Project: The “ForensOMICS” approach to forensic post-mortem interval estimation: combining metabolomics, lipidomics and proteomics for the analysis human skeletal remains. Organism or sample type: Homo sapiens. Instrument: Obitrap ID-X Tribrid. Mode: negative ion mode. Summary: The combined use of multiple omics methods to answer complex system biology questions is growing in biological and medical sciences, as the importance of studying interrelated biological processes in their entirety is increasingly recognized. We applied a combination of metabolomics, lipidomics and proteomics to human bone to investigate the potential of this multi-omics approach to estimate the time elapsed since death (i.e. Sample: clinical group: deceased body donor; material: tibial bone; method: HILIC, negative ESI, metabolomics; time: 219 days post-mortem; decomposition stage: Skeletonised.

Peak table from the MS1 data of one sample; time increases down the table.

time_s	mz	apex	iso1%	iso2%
406	581.524	1.0e5	51	-
406	613.477	9.5e4	43	-
406	495.476	8.2e4	28	-
406	962.692	7.2e4	50	-
406	677.489	6.0e4	-	-
406	633.341	5.7e4	-	-
406	710.362	3.2e4	-	-
406	550.481	3.1e4	-	-
406	708.612	2.7e4	-	-
407	761.531	7.0e4	40	-
407	593.489	6.8e4	36	-
407	841.526	6.1e4	53	-
407	828.573	5.3e4	-	-
407	728.520	3.0e4	-	-
408	668.506	9.0e4	31	-
408	639.529	3.5e4	-	-
408	900.729	3.1e4	-	-
408	779.674	2.8e4	-	-
408	787.546	1.5e5	43	16
408	556.490	1.3e5	38	-
408	633.503	9.1e4	37	-
408	601.477	7.6e4	52	-
408	734.532	7.0e4	59	27
408	570.507	5.6e4	-	-
408	546.463	5.5e4	34	-
408	538.482	3.2e4	-	-
408	745.480	2.8e4	-	-
409	817.566	9.1e4	53	-
409	684.501	6.2e4	46	-
409	730.491	5.6e4	60	-
409	812.547	5.2e4	-	-
409	885.552	4.9e4	49	-
409	652.474	4.2e4	-	-
409	509.350	9.0e4	-	-
409	698.464	5.2e4	-	-
410	807.620	6.9e4	51	-
410	928.581	5.8e4	-	-
410	521.491	4.2e4	52	-
410	674.481	3.3e4	-	-
410	377.242	3.0e4	-	-
410	793.602	2.9e4	-	-
410	655.525	2.9e4	-	-
411	646.479	1.3e5	33	-
411	863.562	4.3e4	-	-
411	995.564	3.1e4	79	-
411	790.557	3.9e4	37	-
412	927.578	1.1e5	-	-
412	1073.580	7.3e4	62	-
412	929.578	5.0e4	-	-
412	803.560	3.1e4	-	-
412	701.605	3.1e4	-	-
412	673.478	7.5e4	-	-
413	694.469	1.2e5	53	16
413	721.516	9.7e4	66	-
413	648.481	5.2e4	32	-
413	675.483	5.2e4	-	-
413	685.339	3.4e4	-	-
413	1141.567	3.4e4	-	-
413	573.463	2.8e4	-	-
413	597.483	1.6e5	36	-
413	727.387	5.4e4	-	-
413	759.513	5.0e4	-	-
413	599.508	4.1e4	-	-
413	673.525	3.1e4	66	-
414	597.511	7.3e4	-	-
414	697.573	3.2e4	58	-
415	563.429	4.8e4	37	-
415	770.575	4.4e4	49	-
415	491.399	2.9e4	-	-
416	661.526	4.7e4	-	-
416	621.471	3.5e4	-	-
416	676.489	1.5e5	42	-
417	727.536	5.2e4	48	-
417	1139.225	1.1e5	105	88
417	1093.235	8.1e4	89	89
417	1065.259	4.8e4	69	37
417	740.521	4.1e4	56	-
417	1064.259	3.7e4	-	-
418	608.443	8.9e4	38	33
418	592.488	8.8e4	38	-
418	829.567	8.0e4	45	-
418	591.493	7.8e4	-	-
418	635.461	7.7e4	-	-
418	798.570	5.0e4	57	-
418	618.512	4.5e4	-	-
418	590.430	3.2e4	-	-
418	886.459	2.8e4	-	-
419	717.537	4.1e4	-	-
419	897.552	3.9e4	52	-
419	716.565	2.7e4	-	-
419	648.494	1.0e5	41	-
419	508.479	3.6e4	-	-
420	650.549	1.0e5	-	-
420	675.565	6.9e4	53	-
420	754.581	6.1e4	59	-
420	922.599	4.2e4	-	-
420	1109.699	3.9e4	89	68
421	770.493	4.9e4	51	-
421	947.610	3.7e4	-	-
421	650.510	2.9e4	-	-
421	833.634	1.3e5	59	-
421	507.476	1.0e5	-	-
421	823.607	8.5e4	56	-
421	987.535	6.3e4	56	-
421	944.682	3.2e4	59	-
421	988.708	2.8e4	-	-
421	669.543	2.7e4	-	-
422	690.494	5.5e4	62	-
422	687.542	5.4e4	52	-
422	1174.782	4.1e4	62	52
422	561.486	4.0e4	-	-
422	749.532	3.4e4	38	-
422	602.489	1.0e5	-	-
422	728.625	5.9e4	-	-
422	1055.523	3.5e4	-	-
422	657.531	3.1e4	-	-
423	603.493	6.8e4	-	-
423	1027.629	3.8e4	-	-
423	587.506	2.8e4	-	-
424	693.576	1.6e5	44	12
424	710.522	1.4e5	44	36
424	775.546	1.0e5	57	-
424	576.473	3.5e4	-	-
424	698.496	3.0e4	-	-
424	737.540	3.0e4	-	-
424	726.384	1.1e5	-	-
424	636.506	8.4e4	31	-
424	697.407	5.4e4	-	-
424	370.158	3.2e4	-	-
424	680.505	3.2e4	-	-
425	747.531	7.6e4	56	-
425	627.493	7.5e4	42	-
425	650.366	6.6e4	-	-
425	684.337	6.0e4	-	-
425	724.480	5.5e4	56	-
425	726.495	4.7e4	67	-
425	488.321	4.3e4	-	-
425	834.527	4.2e4	-	-
425	586.503	4.0e4	-	-
425	678.490	4.0e4	-	-
425	661.399	3.4e4	-	-
425	608.319	3.4e4	-	-
425	561.345	3.3e4	-	-
425	477.341	3.2e4	-	-
425	377.242	3.1e4	-	-
425	530.368	1.6e5	-	-
425	617.352	1.3e5	-	-
425	635.502	1.2e5	-	-
425	686.427	8.2e4	-	-
425	600.373	7.4e4	-	-
425	562.518	7.0e4	43	-
425	629.508	6.6e4	56	-
425	676.391	5.8e4	-	-
425	439.352	5.4e4	-	-
425	681.506	5.0e4	-	-
425	604.488	4.9e4	-	-
425	637.321	4.8e4	-	-
425	731.329	4.5e4	-	-
425	739.535	4.2e4	-	-
425	796.594	3.2e4	-	-
425	762.566	2.9e4	-	-
425	489.342	2.9e4	-	-
425	809.589	2.9e4	-	-
425	1175.265	2.8e4	97	90
426	606.508	7.8e4	41	-
426	819.619	5.6e4	70	-
426	536.197	4.6e4	-	-
426	771.588	4.3e4	47	-
426	651.549	4.3e4	-	-
426	561.302	4.0e4	-	-
426	896.619	3.7e4	75	-
426	660.539	3.4e4	-	-
426	671.475	3.3e4	-	-
426	611.381	3.1e4	-	-
427	688.389	1.3e5	58	25
427	568.492	1.2e5	38	-
427	455.248	9.6e4	-	-
427	546.464	8.0e4	40	48
427	533.492	6.0e4	-	-
427	591.492	5.1e4	-	-
427	932.683	4.1e4	-	-
427	494.150	4.0e4	-	-
427	670.470	3.4e4	-	-
427	625.259	3.2e4	-	-
427	1157.697	3.2e4	64	-
427	645.383	2.8e4	-	-
427	648.368	1.4e5	-	-
427	714.501	1.1e5	46	-
427	446.375	1.0e5	40	29
427	456.404	9.9e4	36	-
427	416.282	9.9e4	-	-
427	519.388	7.3e4	42	-
427	473.394	6.8e4	22	-
427	527.287	6.7e4	-	-
427	558.463	5.8e4	-	-
427	700.484	5.4e4	55	-
427	534.282	4.7e4	-	-
427	498.347	4.6e4	-	-
427	573.482	4.4e4	42	-
427	607.324	4.1e4	-	-
